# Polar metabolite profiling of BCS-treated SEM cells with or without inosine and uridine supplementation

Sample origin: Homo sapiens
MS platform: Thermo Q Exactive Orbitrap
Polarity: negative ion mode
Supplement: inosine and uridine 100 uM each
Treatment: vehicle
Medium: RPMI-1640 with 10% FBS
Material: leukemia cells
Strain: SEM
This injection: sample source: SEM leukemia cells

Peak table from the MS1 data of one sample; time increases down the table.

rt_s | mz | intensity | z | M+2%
152 | 134.008 | 3.6e5 | - | -
152 | 153.994 | 2.8e5 | - | -
152 | 181.017 | 2.4e5 | - | -
152 | 289.102 | 2.1e5 | - | -
152 | 71.890 | 1.8e5 | - | -
153 | 381.981 | 6.8e5 | - | -
153 | 117.021 | 4.2e5 | - | -
153 | 790.550 | 3.4e5 | - | -
153 | 269.212 | 3.2e5 | - | -
153 | 226.009 | 3.1e5 | - | -
153 | 888.571 | 2.9e5 | - | -
153 | 214.001 | 2.5e5 | - | -
153 | 164.019 | 2.3e5 | - | -
153 | 768.554 | 2.2e5 | - | -
154 | 186.114 | 9.2e5 | - | -
154 | 228.023 | 6.2e5 | - | -
154 | 279.161 | 3.4e5 | - | -
154 | 213.187 | 3.1e5 | - | -
154 | 289.980 | 2.5e5 | - | -
154 | 177.032 | 2.4e5 | - | -
154 | 334.995 | 2.0e5 | - | -
155 | 135.031 | 1.1e6 | - | -
155 | 172.992 | 4.1e5 | - | -
155 | 89.024 | 3.9e5 | - | -
155 | 108.004 | 3.7e5 | - | -
155 | 683.019 | 2.6e5 | - | -
155 | 229.145 | 2.3e5 | - | -
155 | 147.058 | 2.2e5 | - | -
155 | 74.025 | 2.0e5 | - | -
155 | 201.114 | 1.6e5 | - | -
156 | 869.580 | 2.4e5 | - | -
156 | 115.041 | 2.3e5 | - | -
156 | 201.974 | 2.2e5 | - | -
158 | 98.025 | 2.3e5 | - | -
158 | 185.119 | 1.6e5 | - | -
159 | 190.055 | 5.2e5 | - | -
159 | 649.986 | 2.3e5 | - | -
159 | 96.977 | 1.8e5 | - | -
159 | 863.569 | 1.7e5 | - | -
159 | 717.393 | 1.6e5 | - | -
159 | 259.011 | 1.4e5 | - | -
159 | 806.558 | 1.3e5 | - | -
160 | 333.091 | 6.5e5 | - | -
160 | 735.011 | 1.5e5 | - | -
160 | 229.036 | 1.4e5 | - | -
160 | 243.124 | 1.2e5 | - | -
160 | 629.341 | 1.2e5 | - | -
161 | 397.947 | 6.6e5 | - | -
161 | 126.969 | 5.9e5 | - | -
161 | 109.042 | 2.9e5 | - | -
161 | 83.025 | 1.8e5 | - | -
161 | 241.085 | 1.4e5 | - | -
161 | 129.032 | 1.3e5 | - | -
161 | 132.869 | 1.1e5 | - | -
161 | 244.046 | 9.7e4 | - | -
161 | 122.004 | 9.2e4 | - | -
162 | 170.002 | 6.0e5 | - | -
162 | 446.971 | 5.7e5 | - | -
162 | 91.022 | 5.0e5 | - | -
162 | 129.021 | 5.0e5 | - | -
162 | 166.016 | 2.4e5 | - | -
162 | 339.029 | 2.0e5 | - | -
162 | 204.052 | 1.4e5 | - | -
162 | 866.559 | 1.3e5 | - | -
162 | 503.980 | 1.2e5 | - | -
162 | 140.037 | 1.2e5 | - | -
162 | 159.067 | 7.5e4 | - | -
163 | 366.970 | 1.0e6 | - | -
163 | 150.991 | 3.6e5 | - | -
163 | 734.008 | 3.5e5 | - | -
163 | 181.992 | 3.1e5 | - | -
163 | 157.052 | 9.2e4 | - | -
164 | 257.140 | 1.4e5 | - | -
164 | 229.164 | 1.3e5 | - | -
164 | 368.965 | 1.2e5 | - | -
164 | 213.079 | 9.5e4 | - | -
166 | 127.005 | 1.7e5 | - | -
167 | 353.049 | 7.8e5 | 1 | -
167 | 147.021 | 5.6e5 | - | -
167 | 161.010 | 1.8e5 | - | -
167 | 94.995 | 1.5e5 | - | -
167 | 200.998 | 1.3e5 | - | -
168 | 83.014 | 1.1e6 | - | -
168 | 161.990 | 4.6e5 | - | -
168 | 219.042 | 2.7e5 | - | -
168 | 173.046 | 1.3e5 | - | -
168 | 447.974 | 1.2e5 | - | -
168 | 185.113 | 1.0e5 | - | -
169 | 144.031 | 6.7e5 | - | -
170 | 84.009 | 3.5e5 | - | -
170 | 94.996 | 2.9e5 | - | -
170 | 187.098 | 1.6e5 | - | -
170 | 100.986 | 1.5e5 | - | -
171 | 153.989 | 5.3e5 | - | -
171 | 150.003 | 4.7e5 | - | -
171 | 384.943 | 4.7e5 | - | -
171 | 260.923 | 4.1e5 | - | -
171 | 216.933 | 2.8e5 | - | -
173 | 200.003 | 2.0e5 | - | -
173 | 143.968 | 1.8e5 | - | -
173 | 151.052 | 1.8e5 | - | -
173 | 404.930 | 1.4e5 | - | -
173 | 124.013 | 1.4e5 | - | -
174 | 184.953 | 5.5e5 | - | -
174 | 94.996 | 5.4e5 | - | -
174 | 108.977 | 2.8e5 | - | -
174 | 85.029 | 1.5e5 | - | -
175 | 294.960 | 1.6e6 | 1 | -
175 | 430.928 | 1.5e6 | - | -
175 | 274.984 | 8.4e5 | - | -
175 | 170.011 | 6.5e5 | - | -
175 | 106.737 | 4.8e5 | - | -
175 | 183.013 | 1.8e5 | - | -
176 | 854.886 | 1.6e6 | 1 | 46
177 | 106.997 | 7.4e5 | - | -
177 | 141.956 | 5.7e5 | - | -
177 | 184.970 | 5.6e5 | - | -
177 | 144.960 | 4.6e5 | - | -
177 | 108.996 | 3.7e5 | - | -
177 | 293.952 | 3.3e5 | - | -
178 | 135.031 | 1.0e6 | - | -
178 | 152.973 | 8.3e5 | - | -
178 | 98.991 | 3.0e5 | - | -
179 | 340.953 | 9.7e5 | - | -
179 | 139.965 | 7.3e5 | - | -
181 | 153.989 | 1.6e6 | - | -
181 | 825.912 | 7.1e5 | - | -
181 | 150.987 | 6.4e5 | - | -
181 | 126.987 | 5.9e5 | - | -
181 | 123.992 | 4.5e5 | - | -
182 | 230.947 | 1.5e6 | - | -
184 | 109.985 | 1.0e6 | - | -
184 | 364.988 | 8.7e5 | - | -
184 | 707.144 | 8.1e5 | - | -
184 | 153.068 | 6.2e5 | - | -
185 | 152.984 | 1.3e6 | - | -
185 | 108.004 | 8.1e5 | - | -
186 | 261.958 | 1.2e6 | - | -
186 | 83.991 | 6.3e5 | - | -
187 | 492.931 | 1.6e6 | - | -
189 | 721.159 | 1.0e6 | - | -
189 | 156.002 | 1.0e6 | - | -
190 | 293.968 | 1.5e6 | - | -
190 | 84.975 | 8.0e5 | - | -
192 | 167.989 | 1.1e6 | - | -
194 | 170.993 | 1.2e6 | - | -
196 | 416.947 | 1.5e6 | - | -
196 | 258.014 | 1.5e6 | - | -
196 | 278.984 | 1.5e6 | - | -
196 | 189.980 | 1.4e6 | - | -
196 | 242.176 | 1.4e6 | - | -
196 | 197.007 | 1.2e6 | - | -
205 | 199.992 | 1.3e6 | - | -
212 | 273.968 | 1.5e6 | - | -
213 | 175.976 | 1.3e6 | - | -
215 | 259.966 | 1.6e6 | - | -
217 | 202.014 | 1.6e6 | - | -
220 | 140.994 | 1.3e6 | - | -
222 | 151.995 | 1.6e6 | - | -
223 | 199.991 | 1.5e6 | - | -
225 | 217.974 | 1.3e6 | - | -
225 | 177.002 | 1.2e6 | - | -
229 | 159.986 | 1.5e6 | - | -
231 | 76.748 | 1.3e6 | - | -
232 | 173.027 | 1.6e6 | - | -
240 | 98.993 | 1.4e6 | - | -
244 | 138.943 | 1.4e6 | - | -
246 | 175.976 | 1.5e6 | - | -
251 | 197.738 | 1.3e6 | - | -
258 | 140.994 | 1.4e6 | - | -
265 | 88.218 | 1.5e6 | - | -
266 | 244.007 | 1.6e6 | - | -
266 | 198.015 | 1.4e6 | - | -
269 | 139.031 | 1.5e6 | - | -
273 | 197.738 | 1.4e6 | - | -
273 | 76.748 | 1.4e6 | - | -
282 | 155.977 | 1.6e6 | - | -
284 | 147.016 | 1.2e6 | - | -
286 | 126.969 | 1.4e6 | - | -
286 | 157.012 | 1.3e6 | - | -
289 | 164.019 | 1.6e6 | - | -
289 | 176.985 | 1.6e6 | - | -
290 | 218.991 | 1.4e6 | - | -
292 | 427.940 | 1.6e6 | - | -
292 | 110.977 | 1.1e6 | - | -
292 | 178.988 | 1.1e6 | - | -
293 | 153.990 | 1.3e6 | - | -
294 | 151.995 | 7.7e5 | - | -
296 | 595.981 | 1.3e6 | - | -
296 | 593.982 | 1.2e6 | - | -
299 | 428.932 | 1.5e6 | - | -
299 | 625.951 | 1.2e6 | - | -
299 | 154.995 | 8.8e5 | - | -
299 | 203.083 | 5.8e5 | - | -
300 | 366.971 | 1.0e6 | - | -
300 | 198.986 | 7.4e5 | - | -
300 | 76.748 | 5.8e5 | - | -
302 | 101.025 | 9.1e5 | - | -
304 | 261.990 | 8.3e5 | - | -
304 | 154.059 | 7.9e5 | - | -
